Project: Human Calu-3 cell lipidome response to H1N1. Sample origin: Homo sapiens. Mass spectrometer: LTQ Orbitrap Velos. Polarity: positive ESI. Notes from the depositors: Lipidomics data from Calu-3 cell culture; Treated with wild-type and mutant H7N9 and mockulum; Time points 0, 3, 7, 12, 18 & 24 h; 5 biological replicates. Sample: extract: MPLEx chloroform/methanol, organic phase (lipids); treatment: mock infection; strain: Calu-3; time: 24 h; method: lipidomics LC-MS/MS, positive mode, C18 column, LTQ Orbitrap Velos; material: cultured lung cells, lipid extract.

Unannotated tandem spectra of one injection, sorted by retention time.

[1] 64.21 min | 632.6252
95.085 [6]
97.100 [7]
109.100 [5]
266.281 [100]
267.285 [71]
284.291 [14]
285.295 [11]
367.372 [5]
615.620 [67]
632.626 [4]

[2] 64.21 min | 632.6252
266.271 [18]
267.257 [13]
614.949 [8]
615.675 [100]
616.383 [5]

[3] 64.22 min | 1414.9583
491.019 [33]
663.633 [30]
758.893 [43]
764.410 [61]
769.680 [37]
797.764 [40]
812.485 [37]
826.670 [51]
859.330 [48]
1079.655 [49]
1136.046 [69]
1159.110 [30]
1176.882 [76]
1207.715 [33]
1276.518 [33]
1335.094 [35]
1349.874 [40]
1357.608 [52]
1363.066 [100]
1382.965 [55]
1397.385 [46]
1406.485 [52]

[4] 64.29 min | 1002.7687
392.215 [6]
543.484 [8]
546.441 [7]
549.898 [8]
573.746 [8]
575.512 [8]
607.659 [9]
660.755 [27]
695.661 [12]
699.538 [6]
809.455 [8]
819.528 [6]
886.656 [6]
915.547 [8]
923.839 [8]
928.817 [14]
942.358 [20]
943.183 [7]
983.797 [10]
984.772 [100]
985.693 [21]
993.686 [22]

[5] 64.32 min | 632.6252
95.084 [5]
97.100 [4]
109.100 [4]
263.253 [4]
266.281 [100]
284.291 [14]
366.368 [5]
614.615 [40]
632.625 [6]

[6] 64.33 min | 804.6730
184.021 [100]
185.018 [29]
186.097 [10]
619.750 [6]
661.697 [8]
662.656 [13]
663.674 [96]
680.774 [9]

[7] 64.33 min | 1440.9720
402.662 [26]
614.771 [27]
708.621 [27]
720.065 [28]
720.727 [74]
788.630 [39]
825.534 [41]
828.894 [33]
838.500 [29]
845.429 [21]
993.898 [60]
1020.531 [20]
1022.615 [29]
1261.818 [31]
1265.309 [51]
1299.732 [37]
1365.543 [21]
1381.061 [30]
1382.214 [42]
1396.230 [22]
1422.504 [100]
1423.323 [38]

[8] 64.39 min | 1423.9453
549.570 [37]
575.799 [19]
599.510 [20]
821.610 [26]
822.993 [100]
833.596 [33]
848.469 [52]
849.563 [81]
850.361 [49]
863.240 [34]
874.496 [43]
876.068 [54]
935.986 [25]
1143.979 [23]
1210.639 [21]
1224.088 [25]
1324.589 [23]
1345.323 [26]
1355.063 [56]
1363.895 [36]
1406.107 [48]
1406.808 [52]

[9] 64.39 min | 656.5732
95.084 [22]
109.100 [21]
123.115 [6]
183.172 [23]
262.249 [14]
264.265 [5]
290.280 [9]
411.341 [12]
439.372 [100]
467.403 [11]

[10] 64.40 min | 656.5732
262.176 [10]
265.001 [5]
290.229 [4]
341.333 [5]
411.450 [34]
439.423 [100]
440.341 [9]
467.558 [12]
468.652 [4]
564.603 [8]
566.688 [4]
600.411 [5]
601.737 [5]
620.871 [5]
626.215 [4]
626.886 [7]
638.730 [83]
639.519 [7]

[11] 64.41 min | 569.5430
290.943 [10]
303.930 [75]
406.369 [36]
426.133 [20]
474.780 [24]
499.368 [45]
501.274 [15]
510.500 [17]
532.585 [41]
543.984 [10]
564.947 [100]

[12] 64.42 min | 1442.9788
574.515 [22]
653.493 [18]
676.974 [14]
694.578 [23]
708.819 [15]
825.618 [12]
826.536 [25]
843.550 [33]
852.475 [25]
869.411 [21]
870.401 [16]
871.524 [19]
941.697 [12]
1084.014 [13]
1151.057 [15]
1271.969 [16]
1356.573 [20]
1383.181 [13]
1387.991 [13]
1411.027 [13]
1424.974 [25]
1442.986 [100]

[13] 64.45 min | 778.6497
146.980 [6]
184.071 [100]
185.075 [24]
186.075 [10]
654.608 [29]

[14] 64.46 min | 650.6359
266.281 [20]
284.291 [39]
302.302 [9]
614.616 [6]
632.626 [100]

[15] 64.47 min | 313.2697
95.084 [36]
97.100 [10]
101.058 [2]
103.074 [6]
109.100 [23]
111.115 [3]
117.089 [3]
123.115 [10]
135.115 [2]
137.131 [4]
149.130 [2]
151.146 [2]
221.223 [2]
239.234 [5]
257.244 [19]
313.270 [100]

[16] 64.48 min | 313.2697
81.062 [13]
83.117 [12]
95.100 [10]
109.136 [19]
113.036 [6]
123.121 [26]
137.095 [7]
151.042 [6]
165.135 [12]
221.259 [16]
239.244 [72]
257.200 [100]

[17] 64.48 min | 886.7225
99.043 [33]
100.075 [13]
114.090 [9]
117.053 [6]
184.071 [100]
336.358 [13]
338.374 [10]
352.389 [16]
394.399 [22]
563.043 [52]
564.046 [5]
592.069 [5]
606.085 [41]
607.088 [4]
868.383 [9]

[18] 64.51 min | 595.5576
95.084 [49]
96.087 [7]
97.100 [100]
104.106 [11]
108.043 [4]
109.100 [38]
110.104 [5]
111.116 [56]
123.115 [20]
125.131 [14]
137.131 [12]
149.132 [5]
239.234 [25]
257.244 [13]
279.267 [4]
297.273 [5]
310.307 [12]
311.309 [20]
313.270 [50]
316.899 [30]
328.337 [5]
400.992 [44]

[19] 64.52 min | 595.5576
139.033 [38]
297.006 [13]
343.182 [58]
356.344 [15]
445.665 [14]
458.485 [30]
469.565 [29]
479.474 [41]
501.661 [100]
503.518 [92]
578.007 [55]
584.254 [45]

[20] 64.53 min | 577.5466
93.069 [5]
95.084 [44]
97.100 [100]
107.084 [6]
109.100 [30]
111.116 [49]
121.100 [13]
123.115 [16]
125.131 [9]
135.115 [12]
137.131 [7]
149.130 [6]
239.234 [5]

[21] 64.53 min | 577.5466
147.923 [8]
149.096 [20]
173.142 [15]
210.069 [9]
219.146 [7]
238.917 [16]
247.267 [8]
257.138 [9]
265.171 [100]
266.271 [10]
267.218 [11]
293.307 [16]
320.119 [14]
455.131 [12]
500.612 [11]
503.574 [20]
521.677 [20]
522.714 [10]
543.762 [9]
553.190 [14]
559.319 [17]
563.262 [13]

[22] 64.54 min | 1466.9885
692.590 [31]
704.381 [17]
720.725 [100]
721.712 [20]
722.724 [19]
734.837 [16]
736.022 [16]
746.699 [83]
747.688 [70]
748.676 [49]
760.755 [49]
775.579 [48]
877.266 [38]
891.564 [20]
896.519 [21]
1125.765 [18]
1406.680 [36]
1408.193 [20]
1413.833 [27]
1425.555 [17]
1444.620 [23]
1448.570 [35]

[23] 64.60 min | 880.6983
183.989 [100]
185.030 [17]
185.998 [11]
524.266 [4]
599.533 [4]
695.656 [5]
697.009 [5]
697.697 [15]
738.820 [8]
739.827 [37]
793.661 [4]
820.599 [11]
821.688 [78]
825.098 [5]
862.668 [8]
871.592 [7]

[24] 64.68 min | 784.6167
174.227 [12]
307.702 [11]
381.967 [22]
545.983 [15]
561.826 [6]
593.055 [10]
600.469 [10]
638.193 [26]
639.328 [12]
660.697 [43]
670.948 [16]
716.326 [18]
724.479 [18]
725.529 [100]
728.460 [78]
748.238 [26]
763.522 [11]
773.212 [10]
776.655 [17]

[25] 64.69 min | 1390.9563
581.916 [18]
638.339 [14]
715.284 [18]
745.576 [12]
748.734 [24]
807.846 [16]
826.751 [12]
829.636 [13]
935.769 [13]
1001.150 [11]
1012.904 [12]
1022.988 [39]
1066.208 [15]
1075.954 [14]
1109.212 [16]
1232.000 [16]
1246.528 [9]
1347.138 [20]
1348.347 [9]
1371.995 [9]
1382.553 [9]
1390.946 [100]

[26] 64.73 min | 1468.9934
666.564 [25]
718.894 [17]
720.706 [100]
721.898 [26]
747.859 [46]
748.664 [79]
796.551 [21]
848.584 [20]
851.493 [35]
852.497 [24]
864.470 [28]
893.558 [24]
894.599 [33]
895.557 [27]
896.701 [25]
904.976 [20]
1271.487 [17]
1408.275 [32]
1409.329 [32]
1451.221 [66]
1452.870 [20]
1456.037 [29]

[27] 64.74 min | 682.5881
95.084 [100]
97.100 [31]
107.084 [11]
109.100 [95]
111.115 [20]
121.100 [41]
123.115 [31]
127.110 [72]
135.115 [35]
137.131 [20]
149.130 [15]
155.141 [18]
183.172 [18]
211.203 [15]
237.218 [19]
265.249 [14]
383.311 [61]
411.341 [54]
437.357 [41]
465.388 [33]
493.419 [22]
521.449 [59]

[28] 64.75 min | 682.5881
147.051 [32]
229.175 [72]
274.915 [20]
327.282 [45]
346.113 [23]
366.151 [65]
429.190 [20]
485.706 [19]
488.162 [24]
516.700 [47]
532.903 [25]
537.650 [35]
554.920 [24]
584.539 [55]
624.529 [53]
631.923 [16]
640.533 [29]
643.427 [40]
647.075 [57]
664.238 [100]
665.027 [17]
671.449 [70]

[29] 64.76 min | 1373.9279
329.959 [49]
671.558 [36]
688.013 [47]
728.569 [47]
755.261 [31]
777.974 [33]
802.976 [38]
809.473 [32]
811.079 [40]
839.239 [31]
850.532 [61]
904.767 [64]
920.592 [31]
976.984 [100]
1005.521 [60]
1212.009 [49]
1240.278 [61]
1270.155 [35]
1277.209 [75]
1284.887 [64]
1341.725 [76]
1359.384 [39]

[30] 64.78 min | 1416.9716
293.011 [51]
402.286 [47]
630.132 [41]
727.492 [35]
803.705 [71]
850.755 [49]
871.543 [47]
896.436 [44]
925.208 [80]
1001.511 [41]
1050.200 [42]
1070.929 [30]
1101.234 [82]
1102.304 [29]
1234.748 [65]
1259.327 [38]
1299.010 [100]
1310.423 [42]
1320.663 [38]
1353.735 [81]
1372.225 [45]
1398.148 [33]

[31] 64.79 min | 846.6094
184.037 [81]
492.460 [99]
508.309 [41]
522.451 [55]
564.220 [72]
582.434 [54]
591.857 [45]
592.515 [36]
594.526 [50]
595.369 [47]
616.142 [34]
632.517 [35]
661.657 [83]
712.477 [34]
723.699 [85]
748.695 [37]
787.618 [100]
791.445 [33]
810.619 [37]
812.808 [57]
828.635 [89]
830.451 [70]

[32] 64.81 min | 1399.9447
653.123 [23]
797.564 [51]
823.452 [90]
824.549 [37]
825.636 [56]
827.626 [25]
848.622 [24]
850.573 [29]
851.707 [33]
852.592 [40]
853.533 [60]
876.396 [23]
877.599 [45]
879.554 [38]
910.863 [24]
1183.158 [28]
1249.332 [25]
1259.250 [32]
1300.828 [35]
1363.083 [37]
1381.756 [33]
1392.300 [100]

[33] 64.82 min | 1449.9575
574.672 [13]
575.486 [28]
599.712 [7]
601.542 [19]
602.608 [23]
603.455 [10]
833.459 [11]
847.484 [34]
848.479 [67]
849.504 [100]
850.438 [28]
851.599 [14]
852.639 [8]
857.446 [7]
873.617 [15]
874.479 [24]
875.644 [61]
876.540 [47]
877.655 [18]
1414.093 [12]
1431.191 [10]
1432.015 [18]

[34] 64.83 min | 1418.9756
690.444 [28]
715.588 [27]
817.542 [45]
826.645 [30]
827.535 [25]
843.516 [57]
844.799 [42]
854.662 [41]
869.830 [30]
871.613 [100]
872.618 [66]
879.466 [43]
898.423 [57]
906.690 [33]
940.044 [23]
971.118 [29]
1322.314 [25]
1333.888 [26]
1361.188 [28]
1364.089 [26]
1367.346 [40]
1401.156 [46]

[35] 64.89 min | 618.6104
250.250 [17]
252.266 [14]
264.265 [100]
282.276 [16]

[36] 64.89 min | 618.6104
250.296 [8]
264.238 [69]
282.244 [7]
354.396 [5]
588.612 [17]
600.632 [100]

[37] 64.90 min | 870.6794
183.977 [100]
319.089 [9]
423.005 [9]
480.961 [6]
490.552 [10]
502.262 [9]
505.292 [6]
579.539 [6]
614.346 [8]
746.792 [6]
747.786 [8]
752.815 [7]
759.130 [5]
772.802 [5]
783.510 [5]
801.544 [5]
812.170 [10]
827.953 [8]
843.631 [5]
857.317 [5]
860.331 [6]
861.889 [13]

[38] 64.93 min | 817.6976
184.009 [100]
185.114 [17]
186.144 [5]
799.827 [19]
800.780 [4]

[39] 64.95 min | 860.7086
184.080 [51]
187.022 [19]
326.273 [15]
435.458 [24]
531.296 [47]
552.275 [16]
573.682 [26]
575.669 [24]
580.342 [21]
581.283 [29]
641.509 [21]
646.797 [51]
762.545 [33]
773.479 [98]
782.183 [22]
801.728 [74]
802.714 [30]
817.653 [100]
818.690 [20]
824.688 [20]
840.764 [17]
842.887 [15]

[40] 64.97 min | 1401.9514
662.555 [23]
794.809 [23]
802.935 [55]
824.881 [56]
879.726 [34]
880.797 [35]
909.107 [33]
926.735 [42]
1036.492 [31]
1044.722 [33]
1078.154 [25]
1096.928 [24]
1116.509 [28]
1140.675 [61]
1186.166 [48]
1201.659 [37]
1251.143 [47]
1259.808 [44]
1271.328 [40]
1307.215 [32]
1339.759 [100]
1358.847 [50]

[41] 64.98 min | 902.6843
183.990 [26]
464.479 [6]
520.488 [9]
719.778 [6]
843.032 [24]
843.640 [100]
844.553 [8]
861.035 [4]
883.759 [8]
884.797 [20]

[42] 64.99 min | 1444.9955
573.449 [24]
576.621 [25]
601.654 [34]
825.630 [29]
826.636 [43]
843.696 [67]
844.608 [87]
851.517 [52]
852.854 [35]
853.559 [35]
854.674 [59]
869.476 [100]
870.463 [61]
871.488 [74]
872.580 [72]
879.510 [41]
895.665 [27]
896.594 [22]
897.539 [59]
898.429 [31]
1384.115 [33]
1426.156 [32]

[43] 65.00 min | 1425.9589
548.622 [14]
549.701 [14]
576.610 [40]
578.634 [14]
603.684 [29]
804.798 [23]
823.531 [36]
824.651 [33]
825.585 [24]
848.347 [33]
849.544 [80]
850.462 [100]
851.570 [71]
852.468 [60]
853.793 [14]
875.657 [12]
876.528 [43]
877.617 [51]
878.562 [29]
1366.078 [17]
1408.158 [17]
1413.576 [14]

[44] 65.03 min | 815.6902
184.011 [100]
184.991 [13]
798.805 [27]

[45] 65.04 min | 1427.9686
549.491 [51]
577.642 [55]
642.638 [47]
698.580 [48]
722.122 [55]
729.090 [51]
768.565 [52]
785.537 [58]
851.672 [92]
852.647 [44]
863.617 [56]
945.389 [58]
976.789 [61]
1146.154 [70]
1160.216 [49]
1161.072 [70]
1166.740 [49]
1217.023 [44]
1343.107 [66]
1356.292 [54]
1410.213 [100]
1411.273 [60]

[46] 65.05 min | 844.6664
184.057 [100]
185.024 [18]
264.250 [4]
376.348 [6]
591.197 [6]
593.208 [5]
636.403 [4]
655.055 [5]
660.593 [5]
665.336 [4]
722.625 [6]
760.914 [4]
786.779 [8]
802.629 [4]
807.466 [5]
827.846 [15]

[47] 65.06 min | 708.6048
95.084 [19]
97.100 [10]
109.100 [27]
121.100 [17]
123.115 [12]
127.110 [31]
135.115 [17]
137.131 [8]
149.131 [7]
184.071 [27]
201.146 [6]
219.208 [8]
237.218 [17]
409.326 [28]
411.342 [35]
437.357 [100]
463.372 [23]
465.388 [21]
491.403 [7]
519.433 [7]
547.464 [76]
581.358 [9]

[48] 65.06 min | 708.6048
184.071 [13]
409.483 [27]
411.447 [20]
437.485 [45]
439.535 [7]
454.361 [9]
455.516 [8]
456.356 [9]
463.537 [32]
465.467 [15]
491.400 [8]
519.532 [10]
547.582 [65]
580.444 [17]
581.592 [81]
582.436 [100]
615.255 [9]
663.209 [12]
672.802 [10]
689.701 [12]
690.685 [15]
691.512 [38]

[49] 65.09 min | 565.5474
95.084 [82]
97.100 [64]
99.116 [17]
104.106 [8]
109.100 [70]
111.116 [25]
113.131 [20]
123.115 [58]
125.131 [10]
127.146 [9]
137.131 [25]
221.224 [14]
239.233 [45]
257.244 [23]
281.292 [20]
282.275 [71]
297.275 [38]
299.301 [32]
309.324 [17]
310.307 [75]
327.332 [24]
565.550 [100]

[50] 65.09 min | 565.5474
235.266 [21]
256.945 [24]
281.338 [18]
308.289 [23]
325.206 [23]
334.266 [38]
369.418 [42]
395.326 [23]
405.292 [18]
411.890 [13]
425.425 [14]
433.192 [17]
453.730 [52]
455.051 [21]
491.197 [19]
509.335 [17]
515.723 [37]
535.420 [48]
539.997 [20]
547.542 [100]
549.188 [14]
563.532 [13]

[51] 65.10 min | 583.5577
183.211 [22]
211.759 [16]
231.053 [24]
241.051 [16]
246.989 [31]
249.934 [9]
269.939 [29]
280.986 [20]
316.783 [6]
326.173 [34]
329.232 [48]
399.200 [11]
459.339 [20]
477.041 [29]
509.148 [23]
516.511 [48]
528.416 [39]
535.552 [15]
550.832 [23]
566.629 [100]

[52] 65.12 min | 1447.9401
95.084 [6]
109.100 [4]
121.100 [4]
176.990 [5]
256.955 [11]
274.965 [100]
573.480 [29]
575.495 [18]
599.495 [15]
601.511 [27]

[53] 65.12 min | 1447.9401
573.525 [37]
575.527 [20]
599.533 [21]
601.549 [38]
829.582 [4]
847.479 [97]
848.187 [4]
849.505 [57]
857.499 [4]
873.476 [64]
875.499 [100]

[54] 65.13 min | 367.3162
93.069 [2]
95.084 [15]
97.064 [2]
97.100 [13]
107.084 [3]
109.100 [11]
111.079 [2]
111.116 [6]
121.100 [9]
123.115 [6]
125.094 [2]
135.115 [9]
137.131 [2]
139.110 [2]
149.131 [6]
153.125 [2]
163.146 [3]
177.161 [1]
191.177 [1]
275.270 [4]
293.280 [7]
367.316 [100]

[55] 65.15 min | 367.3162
81.087 [5]
121.107 [13]
123.110 [5]
125.119 [6]
135.157 [18]
167.124 [12]
181.011 [8]
195.227 [8]
213.148 [7]
265.089 [11]
275.306 [28]
293.207 [100]
331.885 [5]
349.430 [16]

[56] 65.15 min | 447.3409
80.102 [11]
122.855 [5]
289.168 [6]
327.958 [19]
350.420 [100]
387.880 [4]
408.114 [20]
415.328 [8]
427.292 [5]
441.370 [12]
445.724 [7]

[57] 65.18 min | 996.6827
574.535 [19]
622.216 [12]
626.604 [22]
664.607 [12]
694.781 [12]
727.050 [12]
727.826 [10]
745.574 [22]
811.703 [19]
813.112 [12]
854.821 [20]
883.132 [11]
884.462 [13]
910.983 [18]
916.962 [13]
936.668 [17]
938.094 [18]
948.552 [14]
951.616 [13]
977.987 [100]
978.787 [53]
992.036 [15]

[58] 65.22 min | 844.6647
184.012 [100]
376.445 [14]
550.307 [5]
574.343 [6]
606.533 [4]
663.261 [6]
679.217 [7]
684.486 [5]
725.057 [5]
785.602 [11]
826.896 [7]

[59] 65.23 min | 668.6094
283.179 [7]
311.271 [19]
312.277 [7]
313.231 [43]
341.290 [26]
367.325 [36]
395.353 [45]
423.357 [7]
633.568 [83]
650.665 [83]
651.615 [100]

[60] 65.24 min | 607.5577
95.085 [38]
97.100 [20]
109.100 [28]
111.116 [10]
123.116 [17]
125.131 [3]
137.131 [8]
151.146 [3]
165.162 [2]
239.234 [2]
249.255 [4]
267.265 [12]
607.558 [100]
